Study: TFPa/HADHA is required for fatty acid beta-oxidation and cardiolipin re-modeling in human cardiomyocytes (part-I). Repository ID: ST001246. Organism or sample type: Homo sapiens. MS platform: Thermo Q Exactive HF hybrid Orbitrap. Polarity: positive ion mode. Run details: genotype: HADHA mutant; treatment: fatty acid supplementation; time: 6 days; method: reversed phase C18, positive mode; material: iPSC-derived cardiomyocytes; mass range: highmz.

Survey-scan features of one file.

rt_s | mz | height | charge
294 | 1962.8860 | 2.6e5 | -
294 | 1960.3772 | 2.5e5 | -
294 | 1950.3779 | 2.4e5 | -
294 | 1973.8709 | 2.3e5 | -
295 | 1926.8827 | 3.8e5 | -
295 | 1967.3860 | 3.1e5 | -
295 | 1567.5949 | 2.9e5 | -
295 | 1547.6070 | 2.8e5 | -
295 | 1987.3853 | 2.7e5 | -
295 | 1945.4163 | 1.3e5 | -
296 | 1518.3158 | 3.6e5 | -
296 | 1974.8887 | 3.0e5 | -
296 | 1932.8973 | 2.9e5 | -
296 | 1937.8829 | 2.8e5 | -
296 | 1951.8970 | 2.8e5 | -
296 | 1954.8829 | 2.5e5 | 2
296 | 1976.3958 | 2.2e5 | -
296 | 1969.8950 | 2.1e5 | -
296 | 1558.5975 | 2.0e5 | -
296 | 1971.3945 | 1.7e5 | -
296 | 1543.5803 | 3.8e5 | -
296 | 1941.8823 | 3.5e5 | 2
296 | 1968.3970 | 3.3e5 | -
296 | 1938.3810 | 3.2e5 | -
296 | 1915.3820 | 3.1e5 | -
296 | 1930.8828 | 3.1e5 | 2
296 | 1955.8927 | 3.0e5 | 2
296 | 1237.7816 | 2.9e5 | 1
296 | 1584.1254 | 2.7e5 | -
296 | 1901.3849 | 2.7e5 | -
296 | 1929.3961 | 2.6e5 | 1
296 | 1952.3848 | 2.6e5 | -
296 | 1923.3792 | 2.6e5 | -
296 | 1633.1239 | 2.6e5 | 1
296 | 1901.8805 | 2.6e5 | -
296 | 1944.8957 | 2.5e5 | -
296 | 1579.6079 | 2.4e5 | -
296 | 1963.8896 | 2.4e5 | -
296 | 1511.1155 | 2.4e5 | -
296 | 1529.6132 | 2.4e5 | -
296 | 1923.8786 | 2.2e5 | -
296 | 1948.3930 | 2.2e5 | 1
296 | 1916.8809 | 2.2e5 | 2
296 | 1946.3736 | 2.0e5 | -
296 | 1522.6078 | 1.6e5 | -
296 | 1905.8879 | 1.3e5 | -
297 | 1985.3800 | 1.5e5 | 1
297 | 1912.3711 | 1.4e5 | 2
297 | 1533.5867 | 1.2e5 | -
298 | 1615.1319 | 2.7e5 | -
298 | 1934.8872 | 2.2e5 | -
298 | 1973.3852 | 2.2e5 | -
298 | 1589.6195 | 1.9e5 | -
298 | 1965.3718 | 1.7e5 | 1
298 | 1989.8658 | 1.3e5 | -
298 | 1224.3148 | 5.1e4 | -
298 | 1583.1182 | 4.0e5 | -
298 | 1479.1195 | 3.9e5 | -
298 | 1569.6065 | 3.9e5 | -
298 | 1555.6104 | 3.6e5 | 1
298 | 1488.0358 | 3.5e5 | 1
298 | 1554.0618 | 3.4e5 | -
298 | 1542.5913 | 3.2e5 | -
298 | 1644.0985 | 3.1e5 | -
298 | 1921.8787 | 2.8e5 | -
298 | 1580.6202 | 2.8e5 | -
298 | 1567.6248 | 2.4e5 | -
298 | 1935.3794 | 2.3e5 | 1
298 | 1927.8820 | 2.2e5 | 1
298 | 1936.8808 | 2.2e5 | -
298 | 1950.8883 | 2.2e5 | -
298 | 1981.3896 | 2.1e5 | 1
298 | 1975.3773 | 2.1e5 | -
298 | 1938.8747 | 2.0e5 | 2
298 | 1988.3755 | 2.0e5 | -
298 | 1945.8954 | 1.9e5 | -
298 | 1958.8787 | 1.8e5 | 1
298 | 1632.1287 | 1.7e5 | -
298 | 1946.8701 | 1.7e5 | 1
298 | 1953.8682 | 1.7e5 | -
298 | 1933.3669 | 1.7e5 | -
298 | 1985.8821 | 1.7e5 | 2
298 | 1940.8552 | 1.5e5 | -
298 | 1531.5918 | 1.5e5 | -
298 | 1977.3634 | 1.4e5 | -
298 | 1990.3591 | 1.4e5 | -
298 | 1613.5941 | 1.3e5 | -
298 | 1977.8569 | 1.3e5 | 1
298 | 1604.6077 | 1.3e5 | 2
298 | 1924.8710 | 1.2e5 | 1
298 | 1996.8776 | 1.2e5 | -
298 | 1619.6047 | 1.2e5 | -
298 | 1981.8871 | 1.1e5 | -
298 | 1610.5886 | 1.1e5 | 2
299 | 1964.8788 | 1.9e5 | -
299 | 1613.0980 | 1.7e5 | -
299 | 1606.6001 | 1.4e5 | 1
300 | 1566.6230 | 2.8e5 | -
300 | 1557.6174 | 2.3e5 | -
300 | 1614.1297 | 2.2e5 | -
300 | 1927.3605 | 1.9e5 | -
300 | 1546.5812 | 1.8e5 | 1
300 | 1614.5937 | 1.1e5 | -
300 | 1915.8576 | 1.1e5 | 1
300 | 1992.8577 | 1.0e5 | -
300 | 1430.0243 | 9.2e4 | -
300 | 1620.5939 | 8.4e4 | 2
300 | 1590.6510 | 4.1e5 | 1
300 | 1560.1262 | 4.0e5 | -
300 | 1502.0185 | 3.7e5 | 1
300 | 1581.6079 | 3.5e5 | 2
300 | 1960.8948 | 3.2e5 | 1
300 | 1949.8833 | 2.7e5 | -
300 | 1460.0631 | 2.6e5 | 1
300 | 1570.6112 | 2.5e5 | -
300 | 1559.5957 | 2.5e5 | 1
300 | 1972.3896 | 2.4e5 | -
300 | 1579.1531 | 2.2e5 | -
300 | 1939.8704 | 2.2e5 | -
300 | 1975.8698 | 2.1e5 | 1
300 | 1592.6200 | 2.0e5 | 1
300 | 1595.6120 | 1.9e5 | 1
300 | 1934.3701 | 1.9e5 | -
300 | 1603.0664 | 1.9e5 | -
300 | 1569.4691 | 1.9e5 | -
300 | 1494.0530 | 1.8e5 | -
300 | 1452.1046 | 1.7e5 | 1
300 | 1583.6088 | 1.7e5 | -
300 | 1510.0722 | 1.7e5 | -
300 | 1984.8664 | 1.6e5 | -
300 | 1929.3510 | 1.6e5 | -
300 | 1937.8527 | 1.6e5 | -
300 | 1984.3790 | 1.6e5 | -
300 | 1989.3744 | 1.5e5 | -
300 | 1211.3561 | 1.4e5 | -
300 | 1632.5888 | 1.3e5 | -
300 | 1536.1077 | 1.3e5 | -
300 | 1571.5760 | 1.2e5 | 1
300 | 1503.1151 | 1.1e5 | -
300 | 1905.8522 | 1.1e5 | -
300 | 1914.3488 | 1.1e5 | 2
300 | 1986.8485 | 1.1e5 | 1
300 | 1608.5915 | 1.0e5 | 1
300 | 1627.1978 | 8.2e4 | -
300 | 1666.0898 | 6.5e4 | -
301 | 1651.0799 | 1.9e5 | -
301 | 1978.3847 | 8.4e4 | -
301 | 1233.8108 | 7.0e4 | -
301 | 1674.1630 | 3.8e5 | 1
301 | 1695.1442 | 2.7e5 | 1
301 | 1584.5905 | 1.3e5 | -
301 | 1995.3508 | 8.7e4 | -
301 | 1599.5731 | 6.9e4 | -
302 | 1616.1688 | 4.0e5 | 1
302 | 1595.0756 | 3.3e5 | -
302 | 1647.1352 | 2.4e5 | -
302 | 1967.8640 | 1.4e5 | -
302 | 1953.3523 | 1.4e5 | 1
302 | 1669.1138 | 1.3e5 | 1
302 | 1719.1267 | 1.1e5 | -
302 | 1980.8442 | 1.1e5 | 1
302 | 1941.3519 | 1.0e5 | -
302 | 1997.3549 | 9.1e4 | -
302 | 1991.8494 | 7.7e4 | -
302 | 1991.3414 | 6.7e4 | -
302 | 1486.0846 | 2.6e5 | 1
302 | 1699.0656 | 1.5e5 | 1
302 | 1281.8012 | 1.4e5 | 1
302 | 1932.3605 | 1.4e5 | -
302 | 1976.8616 | 1.0e5 | -
302 | 1995.8410 | 7.8e4 | -
302 | 1727.1265 | 7.6e4 | -
302 | 1603.5583 | 5.9e4 | -
303 | 1933.8389 | 2.0e5 | 1
303 | 1943.3548 | 1.7e5 | 1
303 | 1303.7859 | 1.2e5 | -
303 | 1589.5700 | 7.9e4 | -
303 | 1578.5638 | 7.5e4 | 1
303 | 1985.3340 | 6.6e4 | -
303 | 1635.5801 | 6.2e4 | 1
303 | 1622.5815 | 5.0e4 | -
303 | 1271.8165 | 4.6e4 | 1
303 | 1577.0369 | 3.2e5 | -
303 | 1456.0392 | 3.2e5 | 1
303 | 1563.0522 | 2.7e5 | -
303 | 1948.8365 | 2.5e5 | 1
303 | 1944.8488 | 2.2e5 | -
303 | 1937.3446 | 2.0e5 | 1
303 | 1934.3447 | 1.8e5 | -
303 | 1450.1167 | 1.7e5 | 1
303 | 1932.8725 | 1.5e5 | 2
303 | 1930.8460 | 1.4e5 | -
303 | 1297.8349 | 1.4e5 | 1
303 | 1923.3506 | 1.3e5 | -
303 | 1561.5934 | 1.3e5 | -
303 | 1921.8422 | 1.2e5 | -
303 | 1987.8477 | 1.1e5 | -
303 | 1970.3292 | 9.7e4 | -
303 | 1438.0229 | 9.5e4 | 1
303 | 1919.3574 | 9.1e4 | -
